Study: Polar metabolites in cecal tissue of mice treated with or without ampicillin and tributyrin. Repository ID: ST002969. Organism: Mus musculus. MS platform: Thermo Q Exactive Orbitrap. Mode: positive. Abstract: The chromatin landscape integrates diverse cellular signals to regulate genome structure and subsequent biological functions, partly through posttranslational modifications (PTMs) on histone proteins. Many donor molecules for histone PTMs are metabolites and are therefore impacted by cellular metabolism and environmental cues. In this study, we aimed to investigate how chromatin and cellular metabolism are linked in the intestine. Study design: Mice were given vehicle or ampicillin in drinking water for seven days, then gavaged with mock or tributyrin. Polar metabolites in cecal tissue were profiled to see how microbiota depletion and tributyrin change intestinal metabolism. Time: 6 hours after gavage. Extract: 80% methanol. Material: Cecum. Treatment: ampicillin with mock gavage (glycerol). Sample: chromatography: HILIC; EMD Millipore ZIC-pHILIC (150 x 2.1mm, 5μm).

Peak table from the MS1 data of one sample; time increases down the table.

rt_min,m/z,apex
2.58,165.031,6.6e4
2.58,269.081,4.6e4
2.59,809.648,5.8e5
2.59,853.561,5.2e5
2.59,854.571,4.8e5
2.59,676.454,4.8e5
2.59,861.546,3.7e5
2.59,863.562,3.3e5
2.59,860.535,2.6e5
2.59,864.645,2.3e5
2.59,652.538,2.1e5
2.59,752.521,1.8e5
2.61,203.139,1.1e5
2.61,300.163,7.2e4
2.61,317.211,6.0e4
2.62,674.438,4.2e5
2.64,253.164,1.3e5
2.64,369.384,9.3e4
2.64,128.107,9.1e4
2.64,190.144,8.8e4
2.64,270.191,8.5e4
2.64,314.181,7.0e4
2.64,166.086,6.5e4
2.64,271.060,5.0e4
2.64,200.128,4.9e4
2.64,371.228,4.4e4
2.65,840.573,4.8e5
2.65,664.454,2.9e5
2.65,716.611,2.7e5
2.65,655.334,2.4e5
2.65,648.422,2.1e5
2.65,834.527,1.7e5
2.65,743.638,1.6e5
2.67,260.131,4.0e5
2.67,353.232,3.4e5
2.67,274.274,3.1e5
2.67,327.201,1.6e5
2.67,158.117,1.5e5
2.67,276.196,1.1e5
2.67,264.138,7.7e4
